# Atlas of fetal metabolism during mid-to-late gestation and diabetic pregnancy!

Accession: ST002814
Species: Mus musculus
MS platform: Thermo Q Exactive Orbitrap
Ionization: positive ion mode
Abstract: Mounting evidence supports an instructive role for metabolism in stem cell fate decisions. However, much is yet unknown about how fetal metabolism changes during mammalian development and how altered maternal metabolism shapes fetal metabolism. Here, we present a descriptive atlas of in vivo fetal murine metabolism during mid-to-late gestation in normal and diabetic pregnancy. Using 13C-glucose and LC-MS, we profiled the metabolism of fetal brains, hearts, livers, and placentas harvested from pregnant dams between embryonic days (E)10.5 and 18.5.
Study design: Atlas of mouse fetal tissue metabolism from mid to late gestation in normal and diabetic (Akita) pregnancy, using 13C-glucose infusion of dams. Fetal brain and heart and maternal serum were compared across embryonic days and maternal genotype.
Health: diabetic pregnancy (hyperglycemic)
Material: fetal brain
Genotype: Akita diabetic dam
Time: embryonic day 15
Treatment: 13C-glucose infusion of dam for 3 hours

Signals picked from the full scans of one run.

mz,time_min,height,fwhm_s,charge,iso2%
196.8773,19.96,1.4e4,28,-,-
300.8397,19.96,1.3e4,21,-,-
394.8439,19.96,1.2e4,28,-,-
306.8824,19.96,1.1e4,27,-,-
328.8639,19.96,1.1e4,24,-,-
235.9558,19.96,1.0e4,42,-,-
316.8666,19.96,9.7e3,20,-,-
200.9344,19.96,8.6e3,35,-,-
260.8810,19.96,6.4e3,14,-,-
406.7991,19.96,5.9e3,14,-,-
206.1016,19.96,5.2e3,156,-,-
240.1695,19.96,4.8e3,14,-,-
130.0647,19.96,4.6e3,45,-,-
212.1252,20.02,4.7e4,46,-,-
156.9448,20.02,2.8e4,35,-,-
178.9022,20.02,2.4e4,35,-,-
272.0315,20.02,2.3e4,31,-,-
146.9249,20.02,1.9e4,31,-,-
234.9215,20.02,1.5e4,28,-,-
228.0056,20.02,8.8e3,38,-,-
212.9400,20.02,8.4e3,31,-,-
218.0411,20.02,6.2e3,38,-,-
350.8462,20.02,6.1e3,14,-,-
182.9481,20.02,6.0e3,18,-,-
244.9241,20.02,6.0e3,24,-,-
214.9344,20.02,5.7e3,21,-,-
215.9685,20.02,4.9e3,14,-,-
184.9192,20.08,5.2e4,38,-,-
202.9171,20.08,4.0e4,35,-,-
136.9456,20.08,2.6e4,45,-,-
212.0124,20.08,2.1e4,31,-,-
289.9324,20.08,1.5e4,42,-,-
158.9213,20.08,1.3e4,35,-,-
290.9164,20.08,8.9e3,42,-,-
204.9147,20.08,7.8e3,42,-,-
278.9110,20.08,7.4e3,32,-,-
152.9230,20.08,6.1e3,28,-,-
138.9433,20.08,5.8e3,25,-,-
266.9058,20.08,5.8e3,18,-,-
209.0679,20.13,7.5e4,66,1,8
242.9091,20.13,1.8e4,35,-,-
312.8984,20.13,1.4e4,38,-,-
222.9160,20.13,1.3e4,31,-,-
250.8904,20.13,1.2e4,38,-,-
219.9284,20.13,1.2e4,38,-,-
180.9033,20.13,1.1e4,35,-,-
284.8658,20.13,1.0e4,38,-,-
308.8805,20.13,8.8e3,35,-,-
438.8365,20.13,7.7e3,84,-,-
312.8901,20.13,6.5e3,25,-,-
175.1182,20.13,6.1e3,156,-,-
536.1622,20.13,4.6e3,104,-,-
212.0592,20.19,5.4e4,21,-,-
218.8947,20.19,2.6e4,42,-,-
356.8878,20.19,1.3e4,38,-,-
212.0686,20.19,1.0e4,42,-,-
378.8713,20.19,9.4e3,136,-,-
390.8752,20.19,8.2e3,60,-,-
367.9095,20.19,8.1e3,46,-,-
434.8652,20.19,6.9e3,49,-,-
144.0423,20.19,6.3e3,184,-,-
122.0961,20.19,4.6e3,45,-,-
119.0852,20.19,4.5e3,53,-,-
218.1094,20.19,4.2e3,56,-,-
212.1138,20.25,1.8e4,18,-,-
270.1796,20.25,5.5e3,56,-,-
118.0816,20.25,4.4e3,17,-,-
212.0722,20.31,1.7e4,18,-,-
232.1170,20.31,4.4e3,14,-,-
154.0855,20.31,4.4e3,53,-,-
212.1307,20.37,2.8e4,18,-,-
180.9632,20.37,7.4e3,149,-,-
171.0877,20.37,4.7e3,14,-,-
161.0494,20.37,4.6e3,70,-,-
228.9496,20.43,1.2e4,156,-,-
400.8794,20.43,4.9e3,73,-,-
274.9347,20.43,4.7e3,25,-,-
140.9709,20.49,3.1e4,160,-,-
212.1743,20.49,1.2e4,25,-,-
154.9896,20.49,6.1e3,39,-,-
201.9720,20.49,5.7e3,149,-,-
484.8924,20.49,5.0e3,56,-,-
99.0553,20.49,5.0e3,49,-,-
212.1280,20.54,5.7e4,107,-,-
223.9532,20.54,7.7e3,146,-,-
296.9163,20.54,6.2e3,66,-,-
250.9320,20.54,5.9e3,153,-,-
227.1993,20.54,4.4e3,28,-,-
212.0635,20.60,3.6e4,14,-,-
321.9109,20.60,7.0e3,163,-,-
226.1787,20.60,4.5e3,28,-,-
176.1273,20.60,3.9e3,25,-,-
136.1115,20.60,3.9e3,28,-,-
162.0698,20.66,1.0e4,201,-,-
262.9370,20.66,8.9e3,150,-,-
184.9605,20.66,8.7e3,156,-,-
384.9033,20.66,6.3e3,149,-,-
224.9402,20.66,5.3e3,42,-,-
223.9789,20.66,5.2e3,31,-,-
255.2306,20.66,4.6e3,87,-,-
137.0243,20.66,4.1e3,21,-,-
212.0097,20.72,1.1e4,42,-,-
163.0286,20.78,2.1e4,228,-,-
340.9139,20.78,1.8e4,163,-,-
212.1156,20.78,1.5e4,32,-,-
206.9427,20.78,1.1e4,156,-,-
422.8617,20.78,9.3e3,166,-,-
102.0129,20.78,7.6e3,191,-,-
89.0711,20.78,6.0e3,128,-,-
133.0966,20.78,5.7e3,122,-,-
193.1426,20.78,5.6e3,59,-,-
240.0469,20.78,5.5e3,125,-,-
180.1010,20.78,4.9e3,63,-,-
142.9475,20.84,2.3e4,176,-,-
145.0182,20.84,1.9e4,386,-,-
274.9579,20.84,7.6e3,153,-,-
406.8853,20.84,7.2e3,156,-,-
292.9065,20.84,7.0e3,153,-,-
360.9004,20.84,6.1e3,139,-,-
159.1009,20.84,5.8e3,125,-,-
201.1586,20.84,5.0e3,98,-,-
335.9050,20.84,5.0e3,101,-,-
236.1115,20.84,4.5e3,42,-,-
116.1068,20.84,4.5e3,24,-,-
362.8958,20.89,1.1e4,153,-,-
423.1806,20.89,7.3e3,129,-,-
306.9268,20.89,6.7e3,142,-,-
219.9818,20.95,3.8e4,166,-,-
297.9585,20.95,2.8e4,180,-,-
296.9244,20.95,2.6e4,170,-,-
382.1982,20.95,7.6e3,132,-,-
280.9822,20.95,5.6e3,66,-,-
299.9545,20.95,5.6e3,108,-,-
127.0749,20.95,4.7e3,87,-,-
139.0747,20.95,4.1e3,69,-,-
384.2187,20.95,4.0e3,45,-,-
212.0599,21.01,6.0e4,52,-,-
195.9820,21.01,3.5e4,163,-,-
218.9475,21.01,2.4e4,160,-,-
164.9293,21.01,1.4e4,166,-,-
187.1069,21.01,4.9e3,122,-,-
203.0056,21.07,1.2e4,149,-,-
281.9690,21.07,7.3e3,149,-,-
264.9323,21.07,5.6e3,142,-,-
371.3135,21.07,4.9e3,21,-,-
184.0559,21.07,4.0e3,25,-,-
215.9725,21.13,1.5e4,153,-,-
212.1200,21.13,8.7e3,45,-,-
106.9714,21.13,5.7e3,149,-,-
298.9201,21.13,5.4e3,139,-,-
331.0004,21.13,4.3e3,35,-,-
214.9382,21.13,4.2e3,59,-,-
341.9362,21.13,3.9e3,25,-,-
198.9609,21.19,1.1e4,156,-,-
222.9453,21.19,8.2e3,153,-,-
138.0543,21.19,5.1e3,69,-,-
198.0001,21.25,3.5e4,183,-,-
275.9767,21.25,4.7e3,76,-,-
142.0049,21.30,2.6e4,163,-,-
212.1359,21.30,1.5e4,80,-,-
358.8862,21.30,5.6e3,146,-,-
199.9791,21.36,1.0e4,160,-,-
278.9266,21.36,6.8e3,135,-,-
256.9820,21.36,6.5e3,146,-,-
191.0267,21.36,4.8e3,42,-,-
272.2570,21.36,4.4e3,38,-,-
260.9419,21.42,5.0e3,73,-,-
154.0855,21.42,4.4e3,24,-,-
118.0904,21.42,4.1e3,42,-,-
282.9237,21.47,6.4e3,142,-,-
370.9800,21.47,5.5e3,132,-,-
188.0911,21.47,5.3e3,194,-,-
226.0963,21.47,4.1e3,52,-,-
153.9571,21.47,4.0e3,38,-,-
197.0160,21.53,8.0e4,176,-,-
120.0233,21.53,1.7e4,204,-,-
212.0523,21.53,1.5e4,125,-,-
216.0471,21.53,9.8e3,160,-,-
118.0053,21.53,6.8e3,142,-,-
215.0753,21.53,5.5e3,129,-,-
199.9951,21.59,2.6e4,160,-,-
274.9425,21.59,1.7e4,170,-,-
300.9217,21.59,1.2e4,163,-,-
180.0020,21.59,1.0e4,156,-,-
419.9130,21.59,6.7e3,118,-,-
137.0243,21.59,5.6e3,69,-,-
84.0446,21.59,5.5e3,55,-,-
183.0971,21.59,5.1e3,79,-,-
239.9310,21.59,4.7e3,18,-,-
226.1063,21.59,4.3e3,21,-,-
198.0158,21.59,4.2e3,35,-,-
196.9660,21.65,1.4e4,163,-,-
245.0187,21.65,9.6e3,153,-,-
206.1380,21.65,3.9e3,21,-,-
212.1266,21.71,5.9e4,76,1,-
251.9768,21.76,2.2e4,173,-,-
156.0020,21.76,1.2e4,156,-,-
200.9499,21.76,6.2e3,142,-,-
221.0223,21.76,4.7e3,59,-,-
189.1221,21.76,4.5e3,66,-,-
